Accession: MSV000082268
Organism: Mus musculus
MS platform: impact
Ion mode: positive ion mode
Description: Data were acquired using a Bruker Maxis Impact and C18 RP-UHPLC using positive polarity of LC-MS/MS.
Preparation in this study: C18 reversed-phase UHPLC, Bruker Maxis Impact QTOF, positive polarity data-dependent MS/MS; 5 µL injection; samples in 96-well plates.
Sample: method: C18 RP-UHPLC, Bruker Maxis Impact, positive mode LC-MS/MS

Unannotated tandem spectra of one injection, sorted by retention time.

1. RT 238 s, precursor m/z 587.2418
86.0950 10
87.0537 7
110.0684 9
136.0725 100
137.0743 11
166.0798 7
299.1314 33
399.6640 10
552.7393 8
558.0007 17

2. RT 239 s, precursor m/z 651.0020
120.0779 100
141.0989 15
169.0931 25
217.1283 39
219.1433 97
220.1465 17
227.0971 42
245.1221 16
247.1377 47
326.1637 19

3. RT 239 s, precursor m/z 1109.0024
183.1446 20
211.1377 36
212.0980 40
415.2245 100
416.2288 23
422.2327 22
950.9330 27
951.4340 30
951.9303 28
1108.9991 43

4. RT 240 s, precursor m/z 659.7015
129.0990 99
130.0616 30
159.0870 100
200.1335 39
298.1103 25
439.7341 45
440.2351 27
496.2751 36
539.2988 31
595.8378 33

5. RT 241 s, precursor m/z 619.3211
120.0783 84
204.1302 16
217.1289 35
219.1445 100
227.0977 42
245.1230 23
247.1386 57
326.1638 37
351.1948 26
539.9940 38

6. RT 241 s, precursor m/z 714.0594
129.0992 88
130.0619 29
159.0883 100
200.1347 26
231.1653 23
298.1118 23
620.8313 43
621.3294 31
677.3711 37
677.8699 38

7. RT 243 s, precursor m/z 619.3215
120.0783 20
219.1437 20
393.9615 19
413.9682 14
415.9620 13
455.9768 18
475.9837 23
477.9802 43
539.9942 100
558.0042 37

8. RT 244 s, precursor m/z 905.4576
217.1278 16
227.0978 16
247.1399 11
344.1749 100
345.1795 15
491.2414 12
588.2903 46
589.2963 19
659.3284 19
905.4548 23

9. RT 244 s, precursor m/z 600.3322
86.0952 15
101.0695 12
120.0784 31
129.1000 26
132.0989 18
136.0728 100
183.1454 36
211.1395 19
339.1957 26
591.3016 15

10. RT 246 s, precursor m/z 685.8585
166.0497 83
171.1461 56
199.1398 100
227.0994 31
265.1165 49
342.1740 25
455.2565 25
491.2068 63
583.3117 65
584.3120 21

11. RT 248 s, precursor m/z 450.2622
86.0955 42
120.0783 100
130.0623 45
159.0886 29
166.0834 32
199.1035 34
199.1759 40
217.1292 60
227.0974 55
245.1223 40

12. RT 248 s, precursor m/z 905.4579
227.0977 32
245.1237 17
268.1601 15
326.1647 40
491.2401 100
492.2434 29
570.2811 17
735.3554 69
736.3586 32
905.4576 42

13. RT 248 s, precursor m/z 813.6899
86.0953 19
120.0787 81
173.1244 30
226.1134 20
227.0976 85
245.1816 36
340.1803 51
354.2045 20
505.2547 100
506.2575 26

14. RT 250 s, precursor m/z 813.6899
120.0785 18
136.0727 11
199.1038 24
227.0983 77
279.1650 16
283.1398 16
311.1341 12
340.1799 50
505.2566 100
506.2589 25

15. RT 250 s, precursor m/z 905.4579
217.1316 19
227.0988 54
245.1243 17
326.1647 38
471.2187 16
491.2398 100
492.2427 24
735.3553 61
736.3557 30
905.4553 29

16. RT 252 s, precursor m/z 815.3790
120.0787 34
136.0738 16
199.1050 42
227.0975 98
279.1664 24
283.1392 22
311.1298 15
340.1805 57
505.2552 100
506.2600 34

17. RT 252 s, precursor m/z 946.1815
136.0733 54
183.1468 20
199.1011 31
233.1440 21
249.1548 55
277.1520 28
292.1246 23
330.1968 100
431.2438 24
641.3712 27

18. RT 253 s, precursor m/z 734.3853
166.0500 74
169.1295 42
197.1247 98
227.0977 60
265.1171 81
296.1907 98
342.1745 39
395.2577 42
491.2072 100
583.3127 64

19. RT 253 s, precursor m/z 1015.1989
199.1757 26
228.1288 34
340.1554 44
413.2307 28
453.2352 29
482.2140 32
567.2760 36
581.2828 59
813.3912 100
814.3961 45

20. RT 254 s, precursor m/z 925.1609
159.0881 100
211.1396 40
231.1653 35
298.1122 29
315.1392 55
848.1052 29
848.4426 41
848.7778 30
881.4632 34
925.1611 55

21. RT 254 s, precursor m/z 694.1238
86.0950 15
129.0998 17
130.0621 28
136.0727 23
159.0885 100
183.1456 14
211.1414 17
233.1256 23
261.1190 34
424.1788 18

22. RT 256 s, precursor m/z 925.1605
159.0883 100
211.1396 43
231.1665 32
261.1182 33
298.1113 25
315.1390 47
848.4427 37
848.7770 28
881.4625 29
925.1639 40

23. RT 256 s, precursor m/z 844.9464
183.1458 38
211.1395 42
216.0938 78
217.0780 97
234.1040 100
242.1445 58
557.3188 90
615.3170 49
672.3594 47
809.3646 47

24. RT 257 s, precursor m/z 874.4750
120.0783 100
169.1310 40
185.1610 77
197.1240 34
213.1554 57
245.1808 60
310.2067 38
354.2094 31
649.6710 38
744.0617 32

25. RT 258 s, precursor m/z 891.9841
136.0728 62
169.1301 22
181.0938 39
292.1234 100
342.2319 40
421.1637 69
681.4047 34
681.9063 24
730.3626 20
891.9839 87

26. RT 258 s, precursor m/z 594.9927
86.0959 18
132.0988 13
136.0728 100
169.1306 24
181.0935 54
183.1459 19
197.1246 15
275.0963 17
292.1230 58
421.1620 25

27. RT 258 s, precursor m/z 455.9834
86.0959 11
136.0730 100
147.0411 13
169.1292 9
181.0928 29
275.0993 8
292.1227 28
331.6506 10
352.6577 7
424.1855 9

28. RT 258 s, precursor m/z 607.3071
86.0960 5
136.0726 100
137.0760 8
147.0419 7
181.0943 24
202.0838 4
258.0690 4
275.0994 7
292.1232 14
293.1256 4

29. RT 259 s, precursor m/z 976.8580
226.1122 34
340.1586 46
413.2342 30
453.2352 28
482.2151 33
545.2236 48
568.2637 31
581.2822 53
698.3699 100
699.3721 40

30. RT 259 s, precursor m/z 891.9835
136.0731 64
169.1301 22
181.0934 43
197.1253 25
292.1234 100
342.2321 38
421.1636 66
681.4068 27
681.9044 21
891.9828 59

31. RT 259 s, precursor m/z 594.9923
132.0989 21
136.0732 100
169.1308 31
181.0932 73
183.1444 25
197.1257 23
275.0944 18
292.1237 81
410.2394 18
421.1687 28

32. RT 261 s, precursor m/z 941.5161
136.0725 21
181.0930 14
292.1228 46
421.1628 40
441.2978 17
730.3611 15
730.9362 14
825.9340 14
826.4363 13
941.5152 100

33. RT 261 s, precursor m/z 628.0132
86.0954 24
136.0729 100
169.1293 25
181.0934 54
197.1239 18
231.1652 40
275.0958 18
292.1228 82
293.1262 13
421.1626 41

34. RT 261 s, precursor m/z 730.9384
169.1299 100
197.1240 76
231.1651 24
510.7921 29
559.3156 31
559.8182 20
615.8573 40
616.3597 29
672.3984 22
730.9345 47

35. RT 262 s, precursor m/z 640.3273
119.0468 7
136.0725 100
137.0760 11
147.0414 9
169.1296 9
181.0934 34
275.0982 8
292.1224 23
293.1257 5
421.1609 5

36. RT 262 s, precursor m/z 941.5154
136.0725 40
181.0931 24
292.1228 69
421.1626 54
441.2975 23
730.3613 19
730.9363 21
825.9351 19
826.4365 18
941.5159 100

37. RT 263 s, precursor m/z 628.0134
86.0953 29
136.0725 100
169.1299 27
181.0930 53
183.1453 14
197.1240 20
231.1654 34
275.0967 17
292.1226 68
421.1627 37

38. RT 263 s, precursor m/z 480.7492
91.0524 7
119.0463 7
136.0725 100
137.0755 8
147.0415 8
169.1304 12
181.0933 26
292.1236 22
421.1626 8
457.7226 11

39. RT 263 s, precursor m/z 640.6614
86.0947 5
119.0469 5
136.0726 100
137.0761 10
147.0409 9
169.1299 8
181.0932 34
264.1284 5
275.0967 8
292.1219 23

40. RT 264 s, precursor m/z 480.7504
91.0528 10
126.0183 11
136.0729 100
137.0758 12
169.1307 13
181.0929 28
275.0968 11
292.1232 30
421.1657 12
458.2254 13

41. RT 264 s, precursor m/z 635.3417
86.0945 8
136.0729 100
147.0430 8
169.1298 15
181.0928 32
187.1413 12
217.0772 7
275.0984 8
292.1242 26
421.1599 8

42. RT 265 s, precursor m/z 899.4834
136.0727 45
169.1300 40
197.1261 36
279.1282 100
307.1229 94
342.2316 42
436.1628 51
681.4045 39
681.9059 45
899.4854 55

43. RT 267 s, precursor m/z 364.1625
103.0528 16
120.0786 100
121.0820 10
171.0757 3
221.0895 3
222.0962 5
262.1200 4
285.1219 5
317.1339 5
326.1380 33

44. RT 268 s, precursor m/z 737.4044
110.0694 12
183.1455 65
189.0837 13
211.1401 53
217.0775 38
245.1806 20
342.2321 100
343.2356 22
615.3174 21
615.8183 15

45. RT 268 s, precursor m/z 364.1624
103.0528 17
120.0780 100
121.0811 7
221.0903 6
222.0950 5
262.1156 4
275.1257 5
326.1396 29
341.1426 4
349.1378 4

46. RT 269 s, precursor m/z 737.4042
70.0649 16
110.0694 19
183.1460 77
189.0822 18
211.1401 67
217.0780 42
245.1801 20
342.2322 100
343.2357 18
615.3171 18

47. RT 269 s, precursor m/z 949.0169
169.1308 24
231.1655 24
279.1286 76
307.1228 81
436.1635 57
441.2984 35
730.9377 37
731.4396 27
745.3631 27
949.0166 100

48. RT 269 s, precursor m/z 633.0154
86.0955 25
116.0676 18
136.0730 52
169.1310 33
197.1235 19
231.1660 23
279.1278 100
280.1321 16
307.1220 70
436.1599 25

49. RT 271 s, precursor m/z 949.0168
136.0733 28
169.1308 31
197.1244 36
231.1655 29
279.1286 94
307.1233 100
436.1629 55
441.2981 33
730.9370 30
949.0179 82

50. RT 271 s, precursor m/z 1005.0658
136.0728 42
199.1770 35
227.1704 43
292.1233 54
342.2324 50
421.1637 43
518.2892 29
647.3283 67
648.3328 30
1005.0657 100

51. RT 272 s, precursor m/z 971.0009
166.0499 48
227.0979 28
235.1391 31
265.1169 44
296.1916 26
455.2569 26
491.2079 100
492.2106 26
583.3129 78
638.3381 40

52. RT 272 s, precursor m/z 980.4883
136.0729 57
217.1291 76
235.1389 100
245.1233 44
263.1339 60
340.1551 48
491.2072 40
715.0176 53
715.3511 64
715.6852 39

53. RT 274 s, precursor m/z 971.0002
166.0495 45
227.0988 29
235.1393 33
265.1167 49
296.1916 29
455.2556 32
491.2075 100
583.3129 76
584.3160 27
638.3379 39

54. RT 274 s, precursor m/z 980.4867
136.0729 80
217.1289 76
235.1396 100
245.1233 58
263.1340 60
340.1545 55
491.2065 47
715.0164 44
715.3522 64
715.6859 42

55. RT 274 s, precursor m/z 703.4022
86.0953 63
136.0733 100
169.1304 34
199.1762 85
227.1711 98
231.1657 96
258.1031 37
292.1232 83
421.1636 59
647.3276 61

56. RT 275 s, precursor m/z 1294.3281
227.0983 10
265.1161 16
326.1644 15
491.2071 100
492.2098 23
493.2076 9
583.3120 33
584.3141 12
1073.5121 18
1074.5166 12

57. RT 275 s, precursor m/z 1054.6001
136.0730 19
227.1707 29
292.1234 31
421.1639 27
441.2988 26
518.2872 22
534.2457 16
647.3266 56
648.3300 21
1054.5979 100

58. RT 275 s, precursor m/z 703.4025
86.0956 74
136.0730 100
181.0938 31
199.1768 81
227.1707 86
231.1658 73
258.1037 33
292.1238 79
421.1640 48
647.3264 46

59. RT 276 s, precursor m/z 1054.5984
136.0728 24
199.1767 20
227.1709 37
292.1234 40
421.1638 37
441.2987 30
518.2872 25
647.3266 66
648.3296 22
1054.5992 100

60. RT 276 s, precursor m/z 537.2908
70.0656 12
86.0958 33
136.0732 100
169.1302 19
181.0938 31
199.1765 42
227.1722 19
258.1042 9
292.1223 25
514.2579 10

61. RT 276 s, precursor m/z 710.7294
86.0950 60
136.0728 90
181.0949 27
183.1454 19
199.1761 100
227.1703 51
231.1644 26
249.1550 15
258.1050 17
292.1220 30

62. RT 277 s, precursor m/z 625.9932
188.0667 6
292.1244 3
539.9935 6
540.9998 10
559.0117 4
622.0159 18
623.0194 100
624.0232 17

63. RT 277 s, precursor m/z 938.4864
205.0929 46
292.1227 100
402.1704 50
420.1787 53
452.2772 34
615.3154 41
743.3889 59
744.3975 31
922.4455 43
938.4850 57

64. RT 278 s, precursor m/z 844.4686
183.1464 37
187.1386 89
188.1414 18
211.1405 41
215.1338 43
245.1789 16
251.1510 17
342.2327 100
343.2312 16
844.4685 19

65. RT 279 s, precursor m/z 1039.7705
120.0781 27
159.1096 22
212.1344 17
323.1660 42
392.1863 52
410.1961 31
491.2522 22
542.2530 17
640.3542 100
641.3580 41

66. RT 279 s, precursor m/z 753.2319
207.1216 19
222.0672 20
253.0297 100
296.0711 30
355.0705 27
382.0712 24
399.0965 65
400.0983 21
453.1047 30
528.1374 30

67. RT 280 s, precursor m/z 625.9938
539.9933 5
541.0002 9
559.0088 4
622.0167 17
623.0201 100
624.0222 18

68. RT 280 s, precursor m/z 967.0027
227.0982 72
249.1227 33
326.1642 39
342.1755 36
455.2570 38
475.2128 87
583.3137 100
584.3169 34
638.3396 45
888.4515 35

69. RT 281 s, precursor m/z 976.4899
136.0724 67
217.1299 77
235.1394 100
245.1238 54
263.1335 64
340.1559 43
453.2383 28
475.2123 36
710.0209 48
710.3549 33

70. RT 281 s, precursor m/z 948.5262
136.0736 56
181.0942 37
197.1254 28
245.1810 35
292.1238 100
421.1647 83
455.3164 26
730.3616 26
737.9448 27
948.5219 85

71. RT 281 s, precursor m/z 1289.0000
227.0984 33
326.1651 32
455.2562 14
475.2134 100
476.2168 22
583.3129 57
584.3156 18
1032.5887 13
1057.5195 30
1058.5223 17

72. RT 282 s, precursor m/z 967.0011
217.1300 31
227.0980 72
235.1399 34
326.1651 47
342.1744 30
455.2556 40
475.2144 92
583.3124 100
584.3153 36
638.3380 45

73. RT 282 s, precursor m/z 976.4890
136.0728 66
217.1292 74
235.1390 100
245.1240 46
263.1328 50
340.1552 51
475.2132 34
700.3451 23
709.6894 30
710.0223 30

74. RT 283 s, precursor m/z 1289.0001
227.0982 34
326.1653 34
455.2565 13
475.2132 100
476.2161 21
583.3127 60
584.3161 19
887.9520 12
1057.5194 28
1058.5216 14

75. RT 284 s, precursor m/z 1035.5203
120.0779 29
226.1131 18
323.1655 43
392.1863 50
395.2196 18
410.1949 34
491.2515 33
526.2529 16
640.3531 100
641.3568 27

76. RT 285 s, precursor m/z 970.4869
217.1298 50
235.1393 40
245.1225 39
263.1344 42
265.1170 38
340.1542 100
365.2115 44
453.2369 43
491.2061 72
715.3524 40

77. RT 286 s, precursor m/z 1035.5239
120.0791 23
323.1637 49
392.1847 56
395.2227 18
410.1968 39
491.2523 36
509.2641 17
526.2640 17
640.3553 100
641.3561 29

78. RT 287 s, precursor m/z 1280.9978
265.1175 18
326.1638 13
491.2074 100
492.2096 22
583.3124 41
584.3162 14
638.3392 27
1032.5885 18
1073.5129 37
1074.5144 19

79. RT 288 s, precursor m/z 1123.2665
233.1595 13
261.1537 32
374.2361 26
441.2993 15
455.2573 12
601.3230 100
602.3262 37
794.3918 26
1032.5881 20
1033.5908 12

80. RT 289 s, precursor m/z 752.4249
86.0955 49
120.0792 38
136.0721 29
223.0753 36
231.1654 63
233.1600 84
261.1541 100
292.1235 39
358.1366 29
374.2355 50

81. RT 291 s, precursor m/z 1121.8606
169.1308 81
197.1241 82
310.2069 47
323.1644 47
326.1663 71
392.1849 45
441.2982 46
601.3222 62
640.3547 100
730.9406 40

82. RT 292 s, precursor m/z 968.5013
86.0960 17
169.1290 22
183.1460 40
197.1223 22
211.1402 31
326.1653 45
340.1550 18
342.2333 100
343.2362 22
658.8051 19

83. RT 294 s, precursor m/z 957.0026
227.0980 62
326.1652 42
340.1552 65
453.2372 31
455.2562 30
475.2131 89
583.3122 100
584.3151 34
638.3373 37
933.5190 29

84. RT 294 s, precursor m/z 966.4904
217.1292 57
227.0987 83
235.1397 62
245.1250 60
263.1341 70
326.1635 47
340.1560 99
365.2122 47
475.2138 100
583.3151 51

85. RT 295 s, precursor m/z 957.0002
226.1150 48
227.0987 83
249.1231 45
340.1558 74
342.1749 38
455.2567 40
475.2143 100
583.3146 93
584.3171 40
638.3393 38

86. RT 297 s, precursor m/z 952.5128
226.1157 36
227.0991 69
231.1649 34
326.1650 59
340.1553 77
455.2552 53
457.2566 100
583.3129 85
584.3194 37
638.3381 45

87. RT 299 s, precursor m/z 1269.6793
227.0983 30
326.1650 34
457.2574 100
458.2605 22
583.3127 61
584.3172 20
638.3389 22
1032.5914 20
1039.5629 33
1040.5706 21

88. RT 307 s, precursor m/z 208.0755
137.0285 3
165.0216 66
165.9928 4
166.0231 7
178.0289 38
179.0323 2
180.0240 2
192.0432 15
193.0508 20
208.0754 100

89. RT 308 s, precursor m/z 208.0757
137.0276 4
152.0134 4
165.0215 95
165.9923 5
166.0234 6
178.0286 49
179.0319 4
192.0443 19
193.0520 21
208.0755 100

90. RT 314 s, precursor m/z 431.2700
213.1606 3
245.1501 3
355.2574 34
356.2602 15
357.2650 4
393.2021 6
411.2133 13
412.2170 5
429.2250 16
431.2698 100

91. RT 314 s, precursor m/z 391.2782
133.0988 11
145.0987 17
147.1142 15
159.1133 14
161.1302 17
207.1348 10
213.1591 25
337.2469 9
355.2576 100
356.2615 25

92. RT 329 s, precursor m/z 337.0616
217.0405 3
233.0714 51
234.0742 6
248.0035 5
250.0322 36
252.0300 5
291.0580 100
292.0630 26
293.0479 6
337.0626 58

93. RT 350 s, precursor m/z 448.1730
140.9960 15
155.0127 23
163.0731 67
164.0805 40
180.1004 16
197.0603 100
204.0988 13
206.1137 98
211.0757 19
392.1083 22

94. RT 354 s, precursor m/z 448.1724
135.0793 12
163.0730 84
164.0799 46
165.0867 17
177.0880 18
197.0604 100
206.1149 89
207.1171 12
392.1099 12
448.1736 24

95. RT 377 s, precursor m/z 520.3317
86.0959 4
104.1061 18
124.9976 7
184.0707 100
185.0735 5
337.2677 4
502.3227 4
520.3312 20

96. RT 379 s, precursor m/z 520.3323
104.1063 17
124.9992 8
184.0694 100
185.0794 4
502.3252 5
520.3325 14

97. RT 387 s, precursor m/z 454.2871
155.0080 5
173.0180 3
282.2767 17
313.2694 100
314.2726 20

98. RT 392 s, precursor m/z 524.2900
88.0392 15
98.9830 5
155.0086 10
173.0185 9
184.0727 6
265.2534 6
339.2861 100
340.2869 26
352.2820 8
353.2812 6

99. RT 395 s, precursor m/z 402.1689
163.0737 41
164.0801 50
165.0870 14
177.0885 22
205.1078 39
206.1154 25
209.0595 13
223.0754 83
356.1815 100
357.1838 21

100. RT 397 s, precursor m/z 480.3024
155.0083 4
173.0168 3
265.2493 3
308.2904 17
309.2950 5
339.2854 100
340.2886 27
341.2932 3

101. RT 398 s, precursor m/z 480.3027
83.0880 6
95.0841 8
98.9863 7
107.0842 6
155.0078 7
173.0171 6
308.2924 17
313.2714 52
339.2850 100
340.2880 29

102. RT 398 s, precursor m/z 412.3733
102.0909 11
128.1064 3
208.0787 4
255.2289 68
256.2331 17
272.2545 13
312.2859 100
313.2892 26
412.3744 41

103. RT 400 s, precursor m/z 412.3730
102.0912 12
123.1144 6
255.2296 95
256.2293 10
272.2525 13
312.2865 100
313.2885 20
335.1835 16
371.1642 6
412.3731 33

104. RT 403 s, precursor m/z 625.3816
393.9662 3
475.9875 3
477.9828 5
539.9988 13
558.0070 4
622.0203 100
623.0238 25
625.3846 15

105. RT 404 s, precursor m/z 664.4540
89.0606 37
121.0632 23
133.0851 62
165.0903 36
177.1095 28
233.1854 55
277.2118 100
622.0181 38
647.4373 28
664.4595 34

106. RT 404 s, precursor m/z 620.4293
331.9475 8
393.9650 21
413.9720 13
415.9663 12
455.9818 22
475.9864 22
477.9824 39
539.9987 100
541.0026 12
558.0082 35

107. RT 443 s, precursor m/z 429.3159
165.0888 62
166.0895 9
279.0392 5
311.2913 15
355.2125 7
429.3134 100

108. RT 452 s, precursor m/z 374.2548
95.0849 12
112.0271 18
131.0000 41
149.0107 48
167.0212 16
223.0475 14
319.1913 34
337.2014 100
338.2066 24
355.2115 11

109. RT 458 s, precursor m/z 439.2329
319.1900 31
320.1967 10
337.2017 100
338.2056 21
355.2097 11

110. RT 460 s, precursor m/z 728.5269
197.1176 6
243.1401 5
337.2009 7
374.2538 53
374.7561 27
375.2585 7
377.2624 100
378.2663 19

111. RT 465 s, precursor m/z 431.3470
123.0774 6
151.0738 100
152.0779 10
311.2956 6
337.2021 12

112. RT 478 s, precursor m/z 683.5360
231.1407 4
350.2548 14
350.7584 5
353.2630 100
354.2672 22

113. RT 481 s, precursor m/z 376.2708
112.0273 65
130.9999 27
135.1158 12
149.0122 22
223.0459 39
244.1495 13
321.2073 21
339.2171 100
340.2225 13
357.2286 27

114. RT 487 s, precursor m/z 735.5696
376.2704 16
376.7716 8
379.2789 100
380.2820 24

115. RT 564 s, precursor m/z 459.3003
147.1189 9
159.0208 5
235.0511 100
236.0517 11
291.1136 100
292.1174 21
347.1748 95
348.1802 25
403.2421 16

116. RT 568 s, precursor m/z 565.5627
281.2932 15
282.2790 100
283.2805 14
299.3036 26
309.3207 13
310.3105 80
311.3112 22
327.3357 15
365.1039 4
565.5635 9

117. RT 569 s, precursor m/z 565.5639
281.2944 10
282.2789 89
283.2811 16
299.3048 25
309.3256 12
310.3098 100
311.3127 20
327.3363 22
328.3358 7
565.5636 4
